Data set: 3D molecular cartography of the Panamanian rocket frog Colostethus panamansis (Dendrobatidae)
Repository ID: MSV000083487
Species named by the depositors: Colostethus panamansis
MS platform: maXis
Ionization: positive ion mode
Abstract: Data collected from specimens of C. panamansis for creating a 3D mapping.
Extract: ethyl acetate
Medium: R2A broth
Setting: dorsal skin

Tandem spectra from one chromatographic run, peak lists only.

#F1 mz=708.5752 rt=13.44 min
ProductMz = 165.0818, 319.2611, 343.0428, 347.1116, 495.3416, 496.3395, 551.4039, 552.4154, 553.4128, 607.4000, 607.4847, 608.4285, 608.4847, 663.5499, 664.5599, 665.5314, 665.5650, 705.6463
INTENSITY = 7, 7, 10, 7, 79, 45, 67, 34, 8, 12, 100, 14, 32, 51, 30, 7, 7, 8

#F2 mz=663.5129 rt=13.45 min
ProductMz = 191.1276, 205.1380, 307.2040, 325.2823, 383.1984, 439.2689, 440.2719, 495.3372, 496.3402, 497.3511, 551.3375, 551.4084, 552.4018, 553.4208, 577.1046, 592.5017, 607.4707, 608.4815
INTENSITY = 6, 6, 6, 6, 23, 43, 18, 100, 37, 5, 6, 69, 30, 15, 6, 5, 22, 25

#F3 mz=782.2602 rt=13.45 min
ProductMz = 223.0938, 224.0928, 225.0853, 226.0749, 285.0562, 286.0446, 299.0991, 300.1018, 301.1035, 355.1196, 356.1190, 357.1243, 359.0764, 359.1290, 360.0824, 361.0719, 372.1534, 373.1547
INTENSITY = 32, 40, 30, 38, 37, 38, 34, 43, 41, 58, 80, 100, 32, 38, 31, 48, 33, 37

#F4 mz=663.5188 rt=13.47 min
ProductMz = 117.0949, 149.1559, 254.0351, 271.0297, 283.3002, 317.0666, 383.1900, 439.2605, 440.2725, 495.3341, 496.3319, 497.3366, 551.4035, 552.4084, 553.4197, 607.4785, 608.4746, 609.4756
INTENSITY = 3, 4, 4, 3, 3, 3, 13, 21, 7, 100, 20, 4, 45, 17, 4, 22, 13, 4

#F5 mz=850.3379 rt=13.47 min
ProductMz = 167.0832, 223.0964, 224.0927, 285.0533, 299.1077, 301.1061, 303.0599, 341.0906, 343.0706, 355.1197, 356.1225, 357.1169, 359.0779, 361.0659, 371.1598, 373.1385, 415.0881, 429.1443
INTENSITY = 11, 21, 9, 19, 57, 10, 10, 8, 9, 100, 35, 12, 29, 10, 15, 23, 8, 20

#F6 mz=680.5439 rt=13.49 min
ProductMz = 383.1905, 439.2658, 440.2613, 495.3339, 496.3342, 497.3397, 498.3393, 551.4028, 552.4039, 553.4054, 607.4739, 608.4769, 609.4791, 663.5427, 664.5494, 665.5496, 677.5456
INTENSITY = 5, 24, 7, 100, 33, 7, 2, 91, 35, 5, 58, 33, 7, 36, 16, 4, 2

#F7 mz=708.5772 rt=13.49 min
ProductMz = 182.0484, 239.1604, 307.1487, 327.1453, 439.2607, 495.3353, 496.3354, 551.4027, 552.4112, 553.4133, 607.4708, 607.5792, 608.4767, 609.4802, 663.5410, 664.5424, 665.5524, 705.5602
INTENSITY = 5, 5, 6, 5, 22, 56, 23, 100, 23, 13, 67, 5, 37, 16, 60, 29, 10, 12

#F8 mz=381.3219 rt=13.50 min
ProductMz = 95.0959, 160.0598, 180.1218, 193.1628, 206.1408, 224.1643, 234.1425, 263.1735, 264.2134, 267.0886, 279.2171, 291.2114, 292.2126, 336.2728, 337.2740, 365.0652, 379.2204, 379.3242
INTENSITY = 15, 21, 40, 17, 16, 16, 27, 26, 25, 16, 36, 100, 34, 67, 28, 18, 20, 19

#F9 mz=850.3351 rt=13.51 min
ProductMz = 223.0951, 224.0936, 281.0903, 297.1273, 299.1037, 300.1013, 301.0805, 304.0659, 341.0904, 355.1204, 356.1221, 357.1187, 359.0814, 371.1587, 372.1509, 373.1287, 429.1542, 445.1810
INTENSITY = 22, 11, 13, 18, 46, 19, 11, 12, 12, 100, 48, 21, 52, 45, 14, 16, 37, 13

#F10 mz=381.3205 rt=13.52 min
ProductMz = 112.0965, 126.1071, 127.1134, 177.1064, 178.1079, 193.1218, 225.1866, 234.1463, 235.1793, 237.1451, 240.0852, 279.2046, 291.2102, 292.2018, 293.2063, 321.2435, 336.2734, 337.2769
INTENSITY = 21, 25, 14, 15, 43, 15, 34, 28, 18, 15, 15, 15, 95, 16, 18, 23, 100, 31

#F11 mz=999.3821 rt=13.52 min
ProductMz = 239.1229, 285.0407, 297.1230, 299.1022, 300.0975, 355.1172, 356.1144, 357.1162, 359.0754, 360.0761, 361.0789, 371.1534, 372.1535, 373.1474, 429.1522, 430.1497, 445.1831, 446.1856
INTENSITY = 9, 9, 14, 40, 12, 100, 28, 17, 37, 19, 11, 55, 14, 13, 33, 11, 16, 11

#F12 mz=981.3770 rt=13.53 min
ProductMz = 167.0793, 225.0705, 239.1306, 240.1250, 281.0921, 299.1035, 300.1031, 342.0554, 355.1204, 356.1192, 357.1132, 359.0751, 360.0801, 415.0913, 429.1505, 430.1502, 431.1450, 503.1785
INTENSITY = 40, 40, 88, 24, 19, 73, 37, 16, 100, 38, 28, 54, 22, 17, 75, 46, 22, 37

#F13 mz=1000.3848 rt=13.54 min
ProductMz = 167.0775, 223.0945, 285.0457, 297.1191, 299.1025, 301.1062, 355.1186, 356.1205, 357.1147, 359.0759, 360.0791, 371.1530, 372.1577, 373.1313, 429.1475, 430.1550, 445.1870, 503.1820
INTENSITY = 18, 31, 10, 11, 36, 14, 100, 28, 14, 22, 11, 34, 18, 14, 41, 15, 17, 11

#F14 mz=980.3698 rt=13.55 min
ProductMz = 167.0821, 225.0771, 239.1230, 240.1334, 295.1412, 299.1050, 300.1042, 355.1198, 356.1221, 357.1148, 359.0739, 360.0792, 415.1061, 429.1483, 430.1458, 503.1776, 504.1786, 505.1813
INTENSITY = 23, 38, 56, 19, 23, 100, 21, 87, 31, 25, 54, 21, 21, 70, 32, 57, 23, 20

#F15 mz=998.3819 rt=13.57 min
ProductMz = 167.0786, 225.0716, 285.0496, 299.1042, 300.0959, 355.1171, 356.1208, 357.1115, 359.0762, 360.0786, 361.0732, 371.1539, 372.1498, 429.1472, 430.1490, 431.1470, 445.1791, 447.1753
INTENSITY = 11, 9, 9, 26, 10, 100, 44, 13, 36, 13, 9, 48, 12, 38, 13, 10, 14, 8

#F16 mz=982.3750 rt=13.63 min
ProductMz = 167.0775, 221.1147, 225.0749, 239.1276, 240.1304, 299.1019, 300.1025, 301.0970, 355.1203, 356.1139, 357.1156, 359.0783, 360.0786, 415.0927, 429.1523, 430.1465, 503.1720, 505.1730
INTENSITY = 51, 30, 47, 74, 18, 100, 25, 22, 77, 17, 16, 53, 17, 38, 88, 23, 27, 17

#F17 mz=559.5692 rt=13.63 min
ProductMz = 109.0444, 143.0671, 155.9841, 159.0923, 160.9989, 177.1002, 210.0818, 223.2283, 250.0436, 303.2043, 409.2272, 424.3471, 425.1973, 459.3595, 477.1830, 500.3231, 543.4519, 557.5166
INTENSITY = 79, 59, 55, 71, 59, 90, 55, 78, 66, 91, 63, 60, 59, 56, 55, 64, 56, 100

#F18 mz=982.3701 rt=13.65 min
ProductMz = 167.0791, 225.0724, 239.1274, 240.1288, 281.0879, 299.1046, 300.1017, 301.1010, 355.1195, 356.1162, 357.1128, 359.0762, 360.0775, 361.0741, 415.0955, 429.1456, 430.1487, 503.1825
INTENSITY = 43, 33, 89, 22, 25, 100, 32, 20, 92, 31, 19, 41, 20, 25, 28, 45, 30, 23

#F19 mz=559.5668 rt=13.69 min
ProductMz = 110.0809, 121.1211, 182.0428, 195.1239, 197.0138, 236.1663, 251.0591, 251.1199, 253.1733, 263.1569, 333.1253, 347.9948, 405.3207, 485.1813, 515.3950, 521.3177, 557.5162, 557.5592
INTENSITY = 33, 34, 42, 44, 32, 33, 32, 58, 47, 41, 41, 32, 37, 34, 100, 34, 57, 52

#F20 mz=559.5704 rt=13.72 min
ProductMz = 140.0940, 149.0347, 169.0468, 175.0651, 181.1111, 234.0322, 234.1403, 248.0412, 265.1433, 280.1672, 305.0910, 309.2273, 320.0472, 372.1664, 423.1779, 450.2708, 500.3181, 557.5073
INTENSITY = 72, 73, 75, 58, 77, 61, 83, 56, 100, 58, 64, 66, 70, 56, 56, 60, 96, 62

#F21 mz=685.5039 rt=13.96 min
ProductMz = 161.0394, 213.0604, 216.1217, 221.1214, 226.9884, 227.1528, 243.0222, 248.0199, 250.1752, 251.0682, 253.1302, 284.0533, 325.0146, 359.0777, 371.0825, 478.2098, 543.4379, 682.3765
INTENSITY = 82, 68, 68, 69, 96, 71, 71, 91, 66, 91, 73, 70, 66, 100, 75, 70, 69, 82

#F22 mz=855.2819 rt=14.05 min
ProductMz = 158.9892, 216.1306, 216.9493, 226.9847, 267.0280, 287.0390, 299.1036, 300.1058, 301.0974, 355.1193, 356.1203, 357.1190, 359.0782, 371.1479, 379.0301, 431.1437, 851.6533, 853.7091
INTENSITY = 25, 23, 30, 61, 23, 25, 39, 28, 43, 100, 90, 61, 67, 51, 24, 38, 24, 33

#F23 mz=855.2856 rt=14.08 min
ProductMz = 106.9658, 167.0735, 226.9801, 227.0697, 266.9914, 299.1018, 300.0985, 301.0948, 317.2456, 355.1233, 356.1139, 357.1117, 358.1136, 369.0300, 373.1431, 385.2316, 429.1468, 432.1519
INTENSITY = 30, 34, 100, 26, 32, 47, 41, 29, 24, 49, 46, 74, 32, 29, 34, 25, 32, 23

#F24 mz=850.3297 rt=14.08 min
ProductMz = 167.0752, 223.0882, 225.0860, 251.0659, 297.1255, 299.1012, 341.0579, 355.1178, 356.1114, 357.1162, 359.0739, 371.1500, 372.1590, 373.1305, 387.0544, 415.0852, 429.1472, 430.1536
INTENSITY = 13, 20, 13, 14, 16, 36, 19, 100, 33, 28, 35, 45, 17, 13, 17, 19, 26, 13

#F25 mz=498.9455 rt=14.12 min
ProductMz = 158.9844, 159.9878, 161.0481, 162.0721, 175.0599, 210.0723, 222.0367, 226.9820, 248.0242, 294.9626, 294.9892, 302.2556, 312.2481, 315.2269, 324.1018, 371.2389, 451.3304, 496.8983
INTENSITY = 100, 15, 7, 7, 8, 5, 5, 87, 21, 5, 8, 5, 5, 4, 5, 6, 11, 5

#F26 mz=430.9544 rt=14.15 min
ProductMz = 101.0834, 104.0260, 149.1549, 158.9466, 158.9854, 161.0378, 162.0743, 182.1527, 226.9848, 235.1420, 249.2209, 275.1443, 300.2203, 315.2305, 329.2311, 348.2280, 371.2186, 372.2966
INTENSITY = 5, 4, 4, 5, 100, 4, 5, 4, 73, 4, 4, 4, 4, 4, 5, 4, 4, 4

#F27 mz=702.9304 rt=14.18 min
ProductMz = 158.9855, 226.9813, 227.9867, 294.9779, 362.9752, 430.9725
INTENSITY = 17, 100, 3, 5, 20, 7

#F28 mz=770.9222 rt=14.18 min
ProductMz = 158.9846, 226.9817, 227.9815, 294.9800, 362.9751, 363.9796, 430.9707, 498.9688
INTENSITY = 15, 100, 4, 7, 22, 2, 17, 3

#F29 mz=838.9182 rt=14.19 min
ProductMz = 158.9862, 226.9818, 227.9864, 294.9771, 362.9749, 363.9768, 430.9724, 431.9785, 432.9722, 498.9684, 499.9715, 566.9679, 567.9535, 568.9615, 634.9631, 702.9714, 770.9477
INTENSITY = 5, 87, 9, 14, 66, 4, 100, 10, 6, 28, 2, 25, 3, 4, 14, 11, 4

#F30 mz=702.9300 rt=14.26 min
ProductMz = 95.0994, 97.1136, 123.1278, 137.1550, 158.9851, 226.9810, 239.2683, 251.2667, 294.3163, 313.3186, 325.3170, 430.9633, 563.5801, 564.5841, 565.5764
INTENSITY = 3, 2, 2, 2, 9, 23, 7, 8, 7, 7, 6, 3, 100, 40, 5
